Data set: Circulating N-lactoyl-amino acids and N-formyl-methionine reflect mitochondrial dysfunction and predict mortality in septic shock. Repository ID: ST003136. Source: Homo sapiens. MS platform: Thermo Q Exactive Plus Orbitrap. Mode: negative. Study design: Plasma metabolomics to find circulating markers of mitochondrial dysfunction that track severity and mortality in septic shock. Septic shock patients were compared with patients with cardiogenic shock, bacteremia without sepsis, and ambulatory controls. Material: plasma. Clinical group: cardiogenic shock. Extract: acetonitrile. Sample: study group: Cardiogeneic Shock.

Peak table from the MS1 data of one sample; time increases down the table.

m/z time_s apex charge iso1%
215.067 313 3.6e5 - -
181.029 313 3.2e5 - -
120.057 313 2.8e5 - -
195.089 313 2.7e5 - -
259.077 313 2.6e5 - -
495.224 313 2.2e5 - -
559.209 313 2.1e5 - -
162.041 313 2.0e5 - -
252.074 313 1.9e5 - -
114.992 313 1.4e5 - -
118.051 313 8.7e4 - -
265.093 313 8.7e4 - -
204.088 314 2.4e5 - -
661.329 314 2.3e5 - -
126.020 314 1.9e5 - -
147.030 314 1.6e5 - -
123.008 314 1.3e5 - -
125.036 314 1.3e5 - -
271.006 316 5.0e5 - -
411.127 316 3.7e5 - -
319.067 316 3.5e5 - -
464.208 316 3.2e5 - -
458.188 316 3.2e5 - -
275.054 316 2.6e5 - -
353.009 316 2.5e5 - -
135.083 316 2.4e5 - -
117.929 316 2.1e5 - -
701.323 316 1.8e5 - -
159.041 316 1.2e5 - -
125.018 316 1.1e5 - -
157.051 316 8.9e4 - -
96.021 317 7.6e5 - -
278.070 317 6.0e5 - -
245.043 317 5.3e5 - -
446.153 317 4.8e5 - -
617.303 317 4.6e5 - -
112.999 317 4.4e5 - -
287.089 317 4.2e5 - -
435.138 317 3.6e5 - -
160.089 317 3.3e5 - -
345.069 317 2.9e5 - -
230.103 317 2.9e5 - -
87.020 317 2.4e5 - -
256.094 317 2.2e5 - -
225.088 317 2.0e5 - -
199.011 317 2.0e5 - -
397.104 317 1.1e5 - -
314.102 317 1.1e5 - -
100.004 317 1.1e5 - -
81.009 317 8.8e4 - -
573.276 318 8.2e5 1 30
266.946 318 7.6e5 - -
547.042 318 6.8e5 - -
278.981 318 5.0e5 - -
145.014 318 4.6e5 - -
334.042 318 4.4e5 - -
200.986 318 4.2e5 - -
122.000 318 3.9e5 - -
372.043 318 2.7e5 - -
657.298 318 2.4e5 - -
285.002 318 1.6e5 - -
187.098 318 1.5e5 - -
191.020 318 1.4e5 - -
199.007 318 1.1e5 - -
126.905 318 1.0e5 - -
156.005 318 7.6e4 - -
166.951 319 4.3e5 - -
252.019 319 4.0e5 - -
134.895 319 3.9e5 - -
211.028 319 3.1e5 - -
209.067 319 2.5e5 - -
613.271 319 2.2e5 - -
279.053 319 1.7e5 - -
333.069 319 1.5e5 - -
136.892 319 1.2e5 - -
152.010 319 9.8e4 - -
563.015 319 8.1e4 - -
171.103 319 6.8e4 - -
138.020 319 6.1e4 - -
139.003 319 3.8e4 - -
329.099 320 7.4e5 - -
189.003 320 4.7e5 - -
322.083 320 4.5e5 - -
328.103 320 1.9e5 - -
293.115 320 1.8e5 - -
415.184 320 1.3e5 - -
123.009 320 1.0e5 - -
183.066 320 9.0e4 - -
94.005 320 4.4e4 - -
373.006 322 4.6e5 - -
160.062 322 3.3e5 - -
359.099 322 2.9e5 - -
159.077 322 1.7e5 - -
215.093 322 1.4e5 - -
379.146 323 3.3e5 - -
157.062 323 3.0e5 - -
150.049 323 1.9e5 - -
312.823 323 7.0e4 - -
172.958 323 6.0e4 - -
441.198 324 6.0e5 - -
